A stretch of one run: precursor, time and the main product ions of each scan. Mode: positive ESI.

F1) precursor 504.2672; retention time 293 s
504.262:100 501.368:77 504.268:70 502.379:52 120.080:50 297.729:46 438.840:46 292.889:45 297.221:45 442.420:45 196.081:43 345.823:42 393.692:42 486.246:41 442.291:40 473.704:40 347.168:39 485.415:39 155.070:38 179.070:38 413.932:38 456.360:37 296.727:36 407.198:36 441.379:36 278.156:36 317.690:36 462.046:36

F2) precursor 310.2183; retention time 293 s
138.021:100 172.119:71 294.243:71 293.201:68 269.112:62 144.089:59 240.177:55 240.140:54 152.949:53 123.038:51 216.170:51 225.806:51 279.702:50 120.078:48 162.096:48 150.131:47 288.160:47 302.252:44 117.057:43 130.064:43 158.099:43 159.102:43 280.722:43 263.881:42 107.045:41 252.149:41 121.065:40 188.150:40

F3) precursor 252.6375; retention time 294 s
216.936:100 135.103:58 101.957:50 123.124:50 190.083:49 234.948:49 217.063:46 250.178:44 169.989:42 205.123:42 211.015:42 156.081:41 161.096:41 149.136:40 151.072:40 193.083:39 231.964:39 106.063:38 214.945:38 179.079:37 190.163:36 119.048:35 174.059:35 185.062:35 196.938:33 224.954:33 235.937:33 236.956:33

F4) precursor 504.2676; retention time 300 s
262.190:100 447.303:95 362.827:89 439.028:88 217.172:77 295.289:77 386.052:77 394.257:77 486.263:77 102.058:75 492.523:74 265.163:72 296.739:70 372.217:68 149.094:67 383.226:67 322.108:65 369.159:65 440.380:65 125.097:63 352.824:63 405.954:63 471.364:63 502.334:63 122.073:61 374.286:61 321.226:60 135.079:58

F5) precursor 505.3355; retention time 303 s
505.333:100 230.937:19 503.311:17 179.102:16 360.307:16 138.066:14 184.983:14 502.365:14 438.202:13 140.144:13 377.211:13 315.275:13 434.855:13 447.319:13 458.702:13 497.776:13 191.099:12 120.080:12 364.896:12 385.282:12 389.195:12 487.400:12 503.387:12 127.073:12 135.082:12 173.007:12 328.166:12 392.248:12

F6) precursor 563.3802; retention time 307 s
563.377:100 425.656:57 483.483:45 270.135:43 376.855:43 404.099:43 174.085:42 423.941:41 307.189:38 372.179:38 296.192:37 470.301:37 177.076:36 309.114:36 245.113:36 269.129:36 132.100:35 221.069:35 239.040:35 499.273:34 485.371:33 505.340:33 430.809:32 504.279:32 538.188:32 248.163:31 365.695:31 294.202:31

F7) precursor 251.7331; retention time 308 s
159.124:100 225.163:65 75.892:52 235.169:50 209.247:48 201.938:47 117.069:46 148.068:46 226.950:44 133.074:43 155.004:43 167.077:43 214.960:43 194.951:42 209.145:42 194.094:41 227.142:41 176.142:40 249.118:40 188.957:40 168.095:39 192.102:39 198.920:39 226.174:37 141.016:36 185.110:36 162.938:35 196.168:35

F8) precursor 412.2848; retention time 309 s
119.085:100 147.119:97 241.150:86 133.100:82 309.257:72 227.178:68 213.158:67 131.087:59 214.164:59 109.098:58 391.960:58 235.136:57 299.166:57 170.012:55 372.882:55 91.059:54 134.100:54 174.997:54 262.164:54 107.094:53 110.100:53 106.074:52 158.074:51 211.099:51 248.157:51 212.151:50 201.158:49 231.140:49

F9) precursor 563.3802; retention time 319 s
563.377:100 250.175:22 186.035:9 453.360:8 303.132:8 370.902:8 125.095:7 331.275:7 390.253:7 354.655:7 400.805:7 450.783:7 435.146:7 461.965:7 175.158:7 364.171:7 543.341:7 417.736:7 335.158:6 479.135:6 371.454:6 451.827:6 492.599:6 268.095:6 322.863:6 368.820:6 392.978:6 315.046:6

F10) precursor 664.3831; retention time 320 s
437.193:100 347.155:18 438.198:11 435.096:8 479.846:8 349.152:7 361.234:7 456.485:7 457.031:7 460.811:7 379.182:6 317.251:6 557.738:6 564.225:6 432.224:6 499.377:6 244.901:6 168.067:5 309.188:5 348.170:5 628.022:5 631.234:5 256.932:5 485.083:5 250.172:5 297.242:5 361.166:5 551.331:5

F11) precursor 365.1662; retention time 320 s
347.153:100 219.089:62 349.159:48 120.069:41 144.094:39 264.050:38 140.144:37 259.708:37 136.918:36 315.255:34 129.048:34 322.141:34 119.090:32 143.090:31 176.137:31 160.050:30 183.066:29 264.086:29 292.100:29 359.175:29 181.178:29 267.170:29 143.014:28 199.094:28 258.206:28 267.916:28 198.938:27 173.029:26

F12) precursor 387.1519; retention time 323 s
369.136:100 371.140:71 212.014:48 367.121:42 250.064:37 238.032:31 274.738:31 370.144:30 258.935:27 349.285:27 254.099:27 288.887:26 198.135:26 275.051:26 240.060:25 316.170:25 215.033:25 314.103:25 247.944:24 217.996:24 273.094:24 198.035:23 217.189:23 287.259:23 306.948:23 194.152:22 219.191:22 378.216:22

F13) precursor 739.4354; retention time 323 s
325.228:100 437.191:42 326.226:23 438.202:20 327.237:16 438.197:13 643.291:11 573.862:10 320.121:10 611.797:10 147.105:9 361.021:9 413.272:9 204.113:9 280.205:8 437.237:8 439.200:8 443.404:8 317.264:8 635.274:7 253.174:7 546.997:7 222.127:7 120.108:7 310.219:7 349.147:7 453.173:7 669.618:7

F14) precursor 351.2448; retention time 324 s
132.077:100 158.094:87 282.853:72 266.136:63 235.172:62 168.082:58 329.209:56 150.090:54 107.084:53 93.056:52 240.205:52 131.078:51 106.075:47 146.098:47 237.090:47 105.086:46 184.115:46 292.910:46 152.059:45 258.100:45 274.144:45 257.116:44 284.150:42 333.225:42 133.088:41 144.079:41 160.130:41 177.991:41

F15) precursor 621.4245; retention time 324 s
621.418:100 437.202:45 360.756:31 204.128:27 333.208:27 204.091:26 289.909:26 475.482:24 130.072:21 489.013:21 109.064:21 475.733:21 509.824:21 433.109:20 514.256:20 549.005:20 411.276:19 579.028:19 365.132:19 579.348:19 495.757:18 524.776:18 580.695:18 618.417:18 330.977:18 618.471:18 290.228:17 375.203:17

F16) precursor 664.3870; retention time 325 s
437.196:100 438.195:30 361.173:14 379.185:12 439.199:10 438.255:9 347.144:7 298.750:7 473.895:7 353.130:7 380.174:6 365.201:6 457.858:6 129.050:6 271.000:6 407.105:6 376.133:5 334.204:5 362.179:5 150.055:5 655.800:5 347.183:5 480.791:5 270.888:5 367.138:5 621.385:5 303.114:5 453.160:5

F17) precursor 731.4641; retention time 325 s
317.257:100 318.266:22 437.192:14 299.245:9 318.257:9 598.144:7 585.391:7 174.984:7 204.088:6 483.015:6 523.951:6 245.228:6 312.233:6 467.198:6 372.932:5 117.095:5 408.311:5 453.169:5 273.213:5 315.120:5 319.181:5 319.262:5 617.763:5 632.944:5 413.281:5 619.338:5 302.182:5 302.231:5

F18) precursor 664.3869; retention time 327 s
437.192:100 438.193:40 361.167:16 379.172:14 363.168:13 347.152:11 341.881:10 217.215:9 371.426:9 503.306:8 364.176:8 407.743:8 435.398:8 450.376:8 437.298:8 250.177:8 283.164:8 293.090:8 381.175:7 537.837:7 432.305:7 583.249:7 199.131:7 363.054:7 392.839:7 454.894:7 648.419:7 284.301:7

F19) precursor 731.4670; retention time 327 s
317.257:100 318.255:46 282.217:31 299.248:27 437.189:27 132.052:18 117.059:17 321.062:17 321.266:17 440.818:17 447.744:17 454.181:16 250.190:16 272.251:16 466.449:16 713.463:16 515.308:15 70.927:14 315.243:14 556.928:14 154.199:13 577.318:13 628.754:13 312.063:13 319.245:13 651.392:13 193.096:12 282.241:12

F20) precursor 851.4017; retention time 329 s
437.194:100 438.193:19 437.352:11 635.906:10 107.963:9 807.941:9 495.132:9 639.228:9 351.240:9 648.840:8 229.159:8 590.830:8 527.488:7 807.981:7 535.375:7 647.877:7 538.363:7 752.871:7 455.251:6 372.190:6 537.251:6 697.987:6 440.354:6 717.685:6 442.998:5 702.063:5 788.916:4 849.217:4

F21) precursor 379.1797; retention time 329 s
361.169:100 363.164:47 334.877:32 263.942:30 301.159:27 308.138:27 319.907:26 362.166:26 226.048:25 332.151:25 119.085:24 195.029:24 321.122:23 209.085:23 236.983:23 308.065:23 201.158:22 248.926:22 259.108:22 314.201:22 273.133:21 111.012:21 263.073:21 329.273:21 116.062:20 215.094:20 260.873:20 331.237:20

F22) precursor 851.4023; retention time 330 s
437.193:100 455.026:12 541.212:12 812.367:12 439.372:11 746.751:11 349.192:10 438.052:10 569.341:10 277.161:9 438.240:9 754.391:9 578.975:9 438.201:9 357.042:8 511.075:8 835.510:8 435.187:8 702.865:8 436.466:7 645.044:7 350.133:7 601.102:7 439.188:7 510.283:7 791.238:7 439.415:7 841.071:6

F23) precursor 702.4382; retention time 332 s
288.231:100 437.205:51 289.234:32 485.789:22 438.192:21 454.195:16 278.173:16 415.153:15 395.001:15 571.662:15 165.084:14 477.807:14 347.012:14 285.242:14 397.163:13 374.183:13 453.890:12 405.284:12 510.805:12 698.362:12 290.237:12 291.165:12 460.858:12 643.065:12 389.235:11 186.223:11 439.191:11 699.340:11

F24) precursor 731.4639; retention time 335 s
317.257:100 318.259:31 299.251:23 300.247:13 437.191:9 117.093:8 225.062:7 665.968:7 95.929:7 300.700:7 304.933:7 554.762:7 282.219:6 640.705:6 231.185:6 511.939:6 145.102:6 273.236:6 316.659:6 319.271:6 582.415:6 599.820:6 101.003:6 318.191:6 696.759:6 228.175:5 320.250:5 442.224:5

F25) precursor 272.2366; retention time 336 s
106.062:100 166.163:47 212.005:44 107.085:43 132.073:43 105.072:41 262.916:41 100.951:38 270.725:37 130.018:35 147.055:33 134.945:32 156.014:32 137.060:31 169.054:31 196.913:31 230.892:31 158.914:30 198.929:29 133.925:29 150.124:29 92.049:28 216.946:27 192.881:26 201.105:26 92.893:25 198.135:25 151.015:24

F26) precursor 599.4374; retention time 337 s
117.092:100 437.195:98 439.896:63 291.216:54 468.887:52 467.259:51 101.063:50 175.133:50 335.217:50 419.206:50 395.211:49 423.230:49 438.207:49 329.097:48 392.292:48 462.697:47 499.755:47 447.497:46 561.340:46 351.215:44 380.857:44 97.062:43 306.980:43 115.080:42 118.093:42 439.195:42 331.981:41 187.087:40

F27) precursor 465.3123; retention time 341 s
286.251:100 404.306:62 403.306:61 258.225:44 287.265:40 151.069:39 343.934:37 319.238:33 235.133:32 132.078:30 230.181:30 277.778:30 121.028:29 351.942:29 273.999:28 130.069:28 272.233:28 145.099:26 188.139:26 315.865:26 358.228:26 118.062:26 408.846:26 313.157:25 444.243:25 242.124:24 204.171:24 221.108:24

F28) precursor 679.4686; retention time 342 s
437.196:100 679.464:65 438.188:36 266.182:28 316.195:28 212.176:26 597.837:25 380.173:24 421.045:24 568.928:22 563.798:22 526.720:21 140.148:20 496.866:20 129.071:20 365.170:20 569.749:19 676.356:19 374.147:18 438.196:18 662.734:18 446.780:17 385.712:17 440.204:17 382.155:16 496.968:16 646.525:16 470.832:16

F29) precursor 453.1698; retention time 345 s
453.164:100 195.077:82 125.102:79 442.857:75 268.092:74 285.111:71 299.153:71 107.087:69 296.197:69 378.875:69 294.189:68 226.123:65 366.172:65 292.900:64 209.077:62 256.217:62 424.213:62 424.368:62 223.060:61 338.084:61 423.356:61 270.188:60 431.889:60 450.386:60 226.758:58 261.064:58 397.846:58 450.128:58

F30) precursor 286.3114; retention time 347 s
106.068:100 177.089:89 212.963:89 185.117:86 216.981:86 141.069:81 103.068:79 139.022:73 157.092:73 224.140:73 113.060:71 108.076:68 167.031:68 190.160:68 175.140:67 146.901:65 151.101:65 234.954:65 251.130:65 269.914:65 93.053:62 209.054:62 262.932:62 242.177:60 257.200:60 44.992:57 188.140:57 193.100:56

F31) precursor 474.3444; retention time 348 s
294.278:100 295.281:39 356.321:34 329.675:33 344.064:31 215.074:30 123.082:30 226.102:30 281.039:30 313.839:30 119.084:29 213.041:28 313.222:28 387.184:28 318.287:28 310.961:27 135.089:27 267.060:27 127.037:26 306.893:26 207.213:25 99.042:24 213.102:23 273.095:23 360.814:23 258.881:23 278.270:23 317.740:23

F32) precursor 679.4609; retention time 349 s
679.462:100 437.189:56 665.254:17 352.888:16 438.192:16 363.146:16 228.088:15 572.690:13 614.148:13 564.243:12 334.150:11 455.991:11 415.153:11 464.810:11 582.150:11 337.165:11 439.207:11 415.818:10 367.174:10 576.908:10 396.287:10 359.254:9 419.874:9 530.459:9 334.379:9 454.874:9 487.136:9 365.177:9

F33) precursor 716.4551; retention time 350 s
302.245:100 437.196:33 303.248:26 438.195:14 107.970:11 404.283:11 453.155:10 464.415:10 283.724:9 622.910:9 316.255:8 529.232:8 550.387:8 656.810:8 174.203:8 382.884:7 219.194:7 168.064:7 573.276:7 277.085:7 304.263:7 305.170:7 307.273:7 529.168:7 392.232:7 617.452:7 123.047:6 250.946:6

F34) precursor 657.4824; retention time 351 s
437.196:100 438.191:87 117.093:75 599.020:45 538.382:44 359.245:36 333.127:35 358.789:34 574.858:30 438.228:30 655.392:30 223.166:29 234.175:29 458.356:29 132.080:28 175.129:28 229.110:28 392.748:28 429.814:28 351.136:28 440.116:28 555.140:27 287.154:26 439.197:26 512.173:25 404.907:24 422.926:24 517.438:24

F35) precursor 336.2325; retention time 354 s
302.243:100 132.079:89 118.068:53 136.934:49 92.989:46 137.093:45 107.089:43 182.096:43 122.069:42 235.121:42 94.068:41 130.063:41 147.103:41 117.057:40 128.958:40 136.074:40 192.878:39 92.048:39 133.063:39 172.801:39 291.162:39 93.057:38 177.129:38 209.086:38 293.163:38 120.080:37 192.128:37 312.934:37

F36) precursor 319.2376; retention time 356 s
106.064:100 216.173:75 260.225:67 135.077:52 168.038:50 299.246:49 158.099:47 144.086:46 274.241:46 62.898:45 133.051:45 317.272:45 302.249:45 319.236:45 131.125:44 120.077:43 149.123:43 204.922:43 298.248:43 152.008:41 218.185:41 261.845:41 271.226:41 211.096:40 272.236:40 159.122:39 176.145:39 217.172:39

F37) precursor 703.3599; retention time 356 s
437.195:100 438.197:31 693.657:12 593.292:11 289.263:11 254.100:11 287.101:10 357.916:10 399.117:10 438.253:10 534.814:10 401.040:9 188.112:9 285.242:9 231.170:9 571.757:9 602.666:9 263.135:8 287.738:8 147.060:8 353.236:8 546.779:8 639.048:8 135.077:8 202.159:8 500.453:8 626.980:8 163.058:8

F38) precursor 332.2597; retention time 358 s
300.229:100 272.239:93 273.237:92 120.145:65 302.241:65 332.258:61 202.156:55 143.097:54 172.092:54 253.110:52 123.077:51 162.133:50 315.278:50 216.175:49 266.718:49 118.064:48 300.890:47 132.990:46 135.054:44 176.141:44 234.087:44 274.256:43 196.831:42 211.003:42 282.218:42 147.120:41 227.012:41 301.238:41

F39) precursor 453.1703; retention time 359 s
450.373:100 453.167:51 451.386:39 212.132:35 170.124:32 222.913:32 373.900:32 184.161:31 137.993:31 227.213:30 387.852:30 134.105:29 266.289:29 451.334:29 361.262:28 220.049:28 230.190:28 200.143:27 329.898:27 447.251:27 94.071:27 346.663:27 396.243:27 120.080:26 165.081:26 323.201:26 341.285:26 378.924:26

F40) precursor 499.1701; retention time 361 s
286.245:100 277.076:96 299.243:78 259.066:67 285.743:66 294.747:59 242.199:55 119.084:50 117.052:48 290.761:46 438.192:45 98.977:44 251.058:44 453.156:44 124.989:43 437.194:42 232.045:39 454.157:39 489.169:36 329.299:35 376.067:34 272.239:33 251.082:33 291.246:32 345.002:32 380.461:32 279.743:30 295.085:30

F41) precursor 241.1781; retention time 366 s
171.108:100 184.108:52 146.074:39 160.988:36 150.979:30 146.096:29 135.080:29 137.027:27 158.100:27 118.920:27 120.987:27 172.885:26 91.061:25 105.068:25 172.111:24 157.894:24 173.003:23 203.100:23 136.923:21 133.029:20 114.967:19 164.116:18 112.995:15 176.981:12 101.919:4 107.983:3

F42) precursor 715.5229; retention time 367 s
115.078:100 453.158:72 117.089:57 578.708:51 204.090:50 439.216:49 138.052:47 392.186:47 546.775:45 233.175:43 291.233:43 293.142:43 437.198:43 437.237:43 135.052:40 228.961:40 317.148:40 501.109:40 322.827:39 346.868:38 505.180:38 330.196:37 406.103:36 175.134:35 126.050:34 101.099:33 395.789:33 434.221:33

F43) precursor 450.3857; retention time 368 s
450.382:100 423.375:87 448.366:49 290.144:31 191.064:31 289.138:29 448.848:29 184.102:29 430.884:29 174.130:28 327.154:26 424.386:26 421.218:26 221.085:25 223.090:25 322.094:25 341.341:25 323.195:24 378.860:24 266.286:23 275.161:23 169.103:22 217.069:22 250.169:21 329.166:21 368.885:21 421.356:21 441.334:21

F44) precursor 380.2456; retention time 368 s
380.251:100 269.142:46 374.903:44 235.179:40 365.258:37 318.685:37 271.702:36 302.010:36 111.118:34 377.742:34 208.174:32 287.236:32 361.225:32 109.100:31 199.137:31 321.887:31 339.131:31 358.983:31 129.103:31 345.235:31 359.047:31 255.094:30 320.190:30 97.066:29 135.121:29 198.189:29 251.167:29 260.941:29

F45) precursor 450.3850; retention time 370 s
450.386:100 423.374:91 448.371:54 318.795:42 424.374:41 398.859:41 447.293:41 137.130:36 234.084:35 254.935:35 135.042:34 220.109:34 349.159:34 433.362:33 338.094:33 350.234:32 363.905:31 264.156:31 277.195:31 303.832:31 435.382:31 290.032:30 338.885:30 447.189:30 148.109:29 289.984:29 389.863:29 448.234:29

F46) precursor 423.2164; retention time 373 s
423.216:100 220.091:70 153.097:67 302.809:66 323.016:64 382.888:63 359.208:60 289.964:57 207.090:56 98.096:55 125.022:55 225.047:54 243.132:54 230.109:53 151.143:52 421.185:52 236.123:51 318.990:51 133.159:48 279.276:48 369.202:48 123.080:46 125.093:46 178.118:46 280.069:46 283.249:46 311.147:46 315.163:46

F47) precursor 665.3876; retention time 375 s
251.071:100 358.239:58 545.890:55 132.980:52 188.039:52 241.224:52 448.933:50 304.988:49 463.836:49 560.703:48 635.415:48 663.478:48 179.117:47 423.208:47 441.734:47 234.039:46 329.256:46 205.064:45 234.069:45 387.203:45 410.316:45 425.217:45 109.102:43 253.076:43 295.142:43 393.854:43 662.407:43 249.105:42

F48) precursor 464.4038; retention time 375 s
366.735:100 438.344:94 293.015:84 389.085:84 328.927:82 365.193:81 88.987:79 343.141:75 169.056:74 462.379:74 207.110:72 259.230:72 308.869:72 210.178:68 239.123:65 157.065:63 299.091:63 439.424:63 349.170:62 364.832:62 408.162:62 229.273:60 434.382:60 437.382:60 269.090:59 321.162:59 229.840:57 373.217:57

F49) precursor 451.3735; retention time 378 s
449.276:100 423.373:94 176.145:75 234.996:74 253.149:69 339.160:67 393.305:66 382.011:64 425.381:64 241.966:62 295.131:62 393.167:62 193.124:61 449.360:61 278.223:60 386.393:59 111.080:58 435.170:58 126.052:56 149.138:56 186.997:56 249.155:56 301.218:56 305.882:56 393.203:55 272.930:54 273.213:54 101.055:52

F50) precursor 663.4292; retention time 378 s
663.429:100 251.066:65 661.383:52 126.059:48 278.176:45 486.289:44 300.176:43 409.224:42 524.758:42 607.227:42 292.134:41 337.896:41 104.111:41 332.231:41 390.232:41 164.121:40 609.436:40 263.132:38 420.212:38 661.337:37 254.103:36 437.201:36 466.416:36 385.224:35 465.419:35 554.714:35 606.237:35 195.088:34

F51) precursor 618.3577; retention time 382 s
204.086:100 332.132:98 186.077:32 168.065:25 442.279:21 535.201:21 293.036:19 194.086:19 331.673:19 307.193:18 541.922:17 351.170:17 535.758:17 480.388:17 278.210:16 393.262:16 511.386:16 138.054:16 307.224:16 496.122:16 532.378:16 274.141:16 301.138:16 353.090:16 353.146:16 480.543:16 490.904:16 599.231:16

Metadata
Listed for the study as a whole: Acropora, Porites
Mass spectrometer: maXis
Extract: 70% methanol
Material: coral or algae tissue disc
Setting: Millennium island
Method: maXis qTOF positive mode
Transect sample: D
Title: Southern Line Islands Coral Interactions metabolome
